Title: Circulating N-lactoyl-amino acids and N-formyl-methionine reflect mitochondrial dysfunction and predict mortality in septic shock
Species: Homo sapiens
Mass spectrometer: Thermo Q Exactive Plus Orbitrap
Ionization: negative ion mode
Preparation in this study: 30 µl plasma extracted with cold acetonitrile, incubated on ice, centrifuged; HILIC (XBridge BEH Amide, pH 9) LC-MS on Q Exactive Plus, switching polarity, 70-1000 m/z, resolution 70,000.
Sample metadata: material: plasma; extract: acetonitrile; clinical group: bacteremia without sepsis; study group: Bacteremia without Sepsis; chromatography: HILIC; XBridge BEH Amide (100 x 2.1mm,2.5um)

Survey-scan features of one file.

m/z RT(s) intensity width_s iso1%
143.035 119 3.6e4 12 -
156.005 119 3.1e4 9 -
584.357 119 3.1e4 25 -
181.010 119 2.9e4 7 -
196.995 119 2.9e4 7 -
353.161 120 1.1e5 30 -
155.033 120 7.3e4 10 -
125.036 120 6.9e4 19 -
96.970 120 6.6e4 11 -
119.050 120 6.1e4 19 -
182.032 120 4.6e4 20 -
115.081 120 4.2e4 12 -
166.984 120 3.8e4 15 -
200.129 120 3.7e4 24 -
239.050 120 3.1e4 6 -
159.103 122 7.6e5 23 9
173.046 122 3.6e5 11 -
147.045 122 1.4e5 19 -
201.113 122 7.4e4 19 -
145.041 122 3.6e4 39 -
610.373 122 3.5e4 11 -
132.997 122 3.1e4 11 -
231.150 123 1.5e5 13 -
93.035 123 1.2e5 18 -
163.897 123 1.1e5 5 -
165.894 123 9.4e4 6 -
265.978 123 5.0e4 12 -
138.875 123 4.9e4 19 -
353.018 123 4.1e4 5 -
219.051 123 3.7e4 7 -
291.010 123 3.6e4 16 -
111.045 123 3.1e4 26 -
222.765 124 3.5e5 17 -
233.067 124 2.6e5 11 9
115.037 124 7.9e4 6 -
226.761 124 5.8e4 16 -
351.020 124 5.5e4 5 -
240.972 124 4.5e4 6 -
242.970 124 4.3e4 6 -
163.051 124 3.6e4 15 -
293.008 124 3.1e4 10 -
256.110 124 3.0e4 10 -
169.850 125 3.9e5 18 -
224.763 125 2.7e5 16 -
171.848 125 1.2e5 18 -
252.972 125 1.0e5 8 -
254.970 125 9.5e4 8 -
377.603 125 8.3e4 12 -
198.041 125 8.1e4 13 -
120.909 125 6.3e4 17 -
270.928 125 5.4e4 13 -
139.040 125 4.9e4 18 -
393.001 125 4.5e4 5 -
182.840 125 4.5e4 15 -
267.976 125 4.4e4 10 -
331.655 125 3.9e4 10 -
252.764 125 3.4e4 12 -
329.658 125 3.0e4 7 -
117.046 127 4.7e5 19 7
160.843 127 4.5e5 12 -
167.852 127 2.9e5 17 -
270.125 127 2.2e5 18 20
189.004 127 2.0e5 15 -
220.767 127 1.6e5 15 -
248.768 127 1.5e5 16 -
296.688 127 1.1e5 12 -
250.766 127 1.1e5 16 -
220.894 127 8.2e4 11 -
331.130 127 6.7e4 13 -
294.690 127 6.6e4 11 -
245.764 127 5.4e4 11 -
268.930 127 5.3e4 12 -
241.768 127 4.4e4 12 -
255.966 127 4.3e4 16 -
419.798 127 4.2e4 11 -
253.967 127 4.0e4 10 -
78.922 127 4.0e4 8 -
857.518 127 3.7e4 6 -
253.109 127 3.4e4 8 -
176.905 127 3.2e4 11 -
604.281 127 3.2e4 11 -
115.004 128 4.8e5 12 -
290.030 128 2.4e5 11 12
158.845 128 2.4e5 12 -
205.901 128 1.7e5 10 -
178.848 128 9.9e4 13 -
176.850 128 9.6e4 13 -
298.686 128 9.6e4 12 -
243.765 128 7.8e4 13 -
203.903 128 7.7e4 10 -
118.911 128 6.3e4 17 -
246.770 128 6.1e4 16 -
196.801 128 6.0e4 12 -
300.683 128 5.8e4 10 -
417.052 128 4.8e4 19 -
207.051 128 4.7e4 43 -
447.206 128 4.7e4 25 -
162.920 128 4.5e4 15 -
207.066 128 3.9e4 18 -
358.874 128 3.8e4 10 -
179.930 128 3.8e4 10 -
233.932 128 3.6e4 10 -
562.334 128 3.5e4 22 -
627.350 128 3.1e4 19 -
316.960 128 2.8e4 10 -
180.827 129 7.4e5 13 -
184.823 129 6.6e5 12 -
162.841 129 2.2e5 12 -
181.842 129 1.8e5 16 -
218.896 129 1.7e5 12 -
207.899 129 8.6e4 10 -
214.018 129 8.4e4 17 -
177.870 129 7.8e4 10 -
417.801 129 7.1e4 11 -
598.252 129 7.0e4 15 -
266.918 129 4.5e4 11 -
228.954 129 4.3e4 15 -
175.872 129 3.5e4 7 -
585.331 129 3.4e4 23 -
284.733 129 3.3e4 8 -
371.954 129 3.2e4 6 -
100.004 130 5.0e5 13 -
337.004 130 2.8e5 12 10
574.252 130 2.8e5 15 26
375.605 130 1.3e5 13 -
198.799 130 1.2e5 12 -
373.607 130 9.8e4 12 -
216.898 130 9.4e4 12 -
200.797 130 6.9e4 12 -
268.639 130 6.7e4 13 32
226.956 130 5.6e4 11 -
861.551 130 5.6e4 11 -
600.250 130 5.5e4 12 -
602.263 130 5.2e4 12 -
505.981 130 5.1e4 10 -
413.054 130 5.0e4 15 -
507.978 130 4.9e4 12 -
411.056 130 4.9e4 15 -
356.876 130 4.8e4 10 -
415.054 130 4.5e4 18 -
301.939 130 4.5e4 16 -
600.270 130 4.3e4 13 -
370.637 130 4.1e4 31 -
286.604 130 3.9e4 23 -
415.804 130 3.8e4 11 -
209.082 130 3.2e4 15 -
181.928 130 2.9e4 7 -
602.285 130 2.9e4 8 -
72.993 131 7.8e5 16 -
151.040 131 2.5e5 22 -
80.920 131 9.1e4 10 -
222.973 131 4.4e4 8 -
678.158 131 3.9e4 11 -
262.133 131 3.6e4 32 -
264.921 131 3.4e4 12 -
437.134 131 3.3e4 8 -
416.022 131 3.1e4 44 -
73.030 133 6.0e5 70 -
336.160 133 2.9e5 17 38
305.679 133 2.1e5 16 -
179.844 133 2.0e5 16 -
433.087 133 1.5e5 17 18
299.685 133 1.0e5 15 -
232.975 133 1.0e5 10 -
230.977 133 9.4e4 8 -
410.016 133 8.1e4 7 -
257.078 133 6.1e4 12 -
267.631 133 5.3e4 27 -
412.014 133 4.2e4 6 -
160.922 133 4.2e4 15 -
408.018 133 4.0e4 7 -
80.920 133 3.7e4 6 -
211.047 133 3.5e4 10 -
624.249 133 2.9e4 7 -
118.005 133 2.9e4 21 -
151.051 134 5.8e5 11 8
580.363 134 4.9e5 23 31
449.255 134 4.3e5 28 30
303.681 134 4.2e5 16 -
510.253 134 4.1e5 21 28
582.378 134 3.4e5 25 33
529.181 134 3.2e5 15 25
301.683 134 3.1e5 16 -
578.247 134 2.7e5 33 35
211.073 134 2.5e5 12 -
602.347 134 2.1e5 25 38
147.066 134 1.2e5 17 -
106.044 134 9.0e4 16 -
563.347 134 8.6e4 23 -
388.982 134 6.8e4 11 -
390.979 134 6.8e4 11 -
91.056 134 5.8e4 16 -
307.677 134 4.5e4 13 -
224.970 134 4.0e4 7 -
120.057 134 3.6e4 46 -
199.134 134 3.1e4 17 -
539.337 134 2.9e4 17 -
94.005 134 2.8e4 34 -
111.020 135 2.1e5 12 -
556.353 135 1.5e5 23 -
311.223 135 7.7e4 27 -
303.938 135 4.5e4 16 -
442.054 135 3.1e4 16 -
115.015 135 2.9e4 16 -
444.052 135 2.9e4 18 -
426.055 136 1.9e5 22 17
561.331 136 1.1e5 24 -
105.038 136 8.0e4 33 -
136.878 136 5.4e4 19 -
568.362 136 4.7e4 24 -
392.995 136 3.5e4 6 -
600.331 136 3.2e4 17 -
200.031 137 5.5e5 19 8
156.042 137 4.4e5 19 -
113.036 137 9.7e4 12 -
165.894 137 7.9e4 10 -
135.895 137 5.1e4 10 -
96.021 137 4.8e4 22 -
582.342 137 4.6e4 24 -
257.734 137 4.4e4 7 -
259.732 137 3.8e4 5 -
113.012 137 3.5e4 18 -
281.033 137 3.4e4 6 -
140.986 137 3.3e4 16 -
82.017 137 3.1e4 17 -
318.017 137 2.9e4 5 -
537.331 139 4.7e5 24 30
134.895 139 4.6e5 11 -
480.310 139 2.2e5 22 -
136.892 139 1.3e5 11 -
135.045 139 1.1e5 17 -
552.331 139 7.0e4 26 -
321.003 139 6.4e4 7 -
319.005 139 6.3e4 10 -
479.298 139 4.1e4 21 -
374.255 139 4.0e4 17 -
279.035 139 3.6e4 6 -
285.009 139 3.0e4 5 -
578.347 140 6.4e5 24 31
167.083 140 2.7e5 16 10
358.154 140 1.0e5 14 -
183.027 140 9.6e4 16 -
178.815 140 7.3e4 10 -
540.331 140 7.1e4 26 -
596.358 140 6.5e4 15 36
580.327 140 6.1e4 17 36
174.044 140 5.8e4 22 -
124.040 140 5.7e4 23 -
409.236 140 4.7e4 16 -
298.133 140 4.7e4 14 -
176.817 140 3.9e4 11 -
180.813 140 3.5e4 7 -
360.151 140 3.2e4 10 -
536.286 140 2.8e4 10 -
502.288 140 2.8e4 12 -
524.279 141 4.8e5 22 28
267.124 141 4.8e5 18 17
129.019 141 4.0e5 15 5
556.326 141 3.1e5 17 30
199.109 141 1.6e5 12 -
530.302 141 8.3e4 15 28
125.900 141 5.4e4 5 -
259.130 141 5.2e4 11 -
205.010 141 3.9e4 14 -
143.021 141 3.4e4 31 -
130.066 142 5.3e5 17 -
309.207 142 7.0e4 27 -
239.079 142 5.9e4 11 -
357.208 142 4.9e4 17 -
149.945 142 3.1e4 14 -
216.124 142 3.1e4 7 -
500.279 144 4.2e5 21 28
275.056 144 8.1e4 9 -
260.068 144 6.9e4 11 -
125.900 144 5.9e4 14 -
181.054 144 5.4e4 11 -
481.313 144 5.3e4 23 -
235.086 144 4.4e4 10 -
194.046 144 3.2e4 13 -
174.056 145 8.1e5 17 12
171.139 145 2.4e5 30 12
180.013 145 1.5e5 14 -
478.295 145 1.5e5 20 -
309.055 145 1.3e5 16 -
143.046 145 1.1e5 20 -
169.834 145 4.5e4 8 -
226.049 145 3.9e4 10 -
498.263 145 3.6e4 20 -
146.966 146 9.6e4 9 -
167.837 146 4.8e4 9 -
241.076 146 3.9e4 9 -
371.105 146 3.2e4 10 -
162.056 146 3.0e4 16 -
101.981 146 3.0e4 9 -
197.068 147 3.5e5 24 9
169.123 147 1.4e5 22 -
92.928 147 5.2e4 8 -
119.947 147 4.9e4 6 -
158.871 147 4.3e4 11 -
74.962 147 4.0e4 8 -
94.925 147 3.7e4 5 -
136.863 147 3.3e4 9 -
476.279 149 3.1e5 24 24
116.973 149 7.2e4 8 -
172.958 150 5.3e5 6 -
263.044 150 2.6e5 9 14
534.251 150 1.0e5 15 30
165.019 150 3.8e4 47 -
526.315 150 3.0e4 19 -
98.967 151 1.0e5 6 -
699.342 151 8.7e4 16 -
179.035 151 3.2e4 6 -
135.097 151 3.2e4 10 -
180.952 151 3.2e4 18 -
143.916 151 3.0e4 8 -
196.038 151 2.8e4 10 -
129.056 152 5.2e5 16 -
165.042 152 5.0e5 9 -
145.051 152 3.1e5 10 -
452.279 152 3.0e5 21 23
236.093 152 2.9e5 19 14
512.269 152 2.9e5 28 30
111.020 152 2.7e5 11 -
227.068 152 2.2e5 10 -
258.044 152 2.1e5 13 -
175.985 152 1.4e5 10 -
469.227 152 1.4e5 16 28
166.051 152 1.3e5 16 -
85.066 152 1.2e5 18 -
102.020 152 7.2e4 19 -
108.022 152 6.3e4 15 -
156.998 152 4.0e4 63 -
427.180 152 3.0e4 5 -
296.617 154 3.9e5 9 26
206.082 154 3.4e5 13 22
657.332 154 3.2e5 15 39
99.007 154 3.2e5 18 -
253.615 154 3.0e5 8 25
327.155 154 2.9e5 9 25
213.086 154 2.7e5 8 -
117.929 154 2.6e5 16 -
471.242 154 2.6e5 11 24
600.229 154 2.4e5 16 -
265.145 154 2.3e5 13 -
341.170 154 2.3e5 9 28
268.029 154 2.2e5 10 -
263.078 154 2.1e5 10 22
195.066 154 2.0e5 9 -
293.176 154 2.0e5 23 19
145.087 154 1.8e5 47 -
134.973 154 1.7e5 11 -
246.981 154 1.6e5 11 -
88.004 154 1.4e5 11 -
159.066 154 1.4e5 14 -
254.961 154 1.3e5 10 -
143.071 154 1.2e5 16 -
106.059 154 1.2e5 11 -
275.120 154 1.1e5 9 -
192.067 154 1.1e5 13 -
326.147 154 1.1e5 10 42
357.184 154 1.1e5 9 -
319.192 154 1.1e5 10 -
261.613 154 1.1e5 10 -
335.152 154 1.1e5 10 48
198.966 154 1.0e5 14 -
256.629 154 9.7e4 8 34
157.051 154 9.7e4 13 -
127.040 154 9.6e4 26 -
172.098 154 9.4e4 13 -
287.088 154 9.4e4 9 -
252.607 154 9.3e4 9 -
286.211 154 9.2e4 13 -
156.955 154 9.1e4 10 -
389.091 154 9.1e4 10 -
270.943 154 8.8e4 23 -
269.628 154 8.5e4 9 -
220.945 154 8.3e4 19 -
204.913 154 8.1e4 22 -
197.093 154 7.9e4 15 -
200.986 154 7.9e4 10 -
175.098 154 7.8e4 20 -
283.644 154 7.4e4 9 -
97.030 154 7.3e4 16 -
182.989 154 7.2e4 16 -
276.636 154 7.1e4 8 -
199.007 154 6.8e4 16 -
187.098 154 6.8e4 26 -
352.155 154 6.8e4 6 -
229.081 154 6.6e4 10 -
289.139 154 6.6e4 8 -
180.067 154 6.2e4 9 -
123.045 154 6.1e4 19 -
263.131 154 5.8e4 9 -
128.010 154 5.7e4 13 -
275.628 154 5.5e4 9 -
284.112 154 5.4e4 15 -
247.059 154 5.4e4 8 -
286.974 154 5.3e4 19 -
168.067 154 5.2e4 16 -
116.035 154 5.2e4 16 -
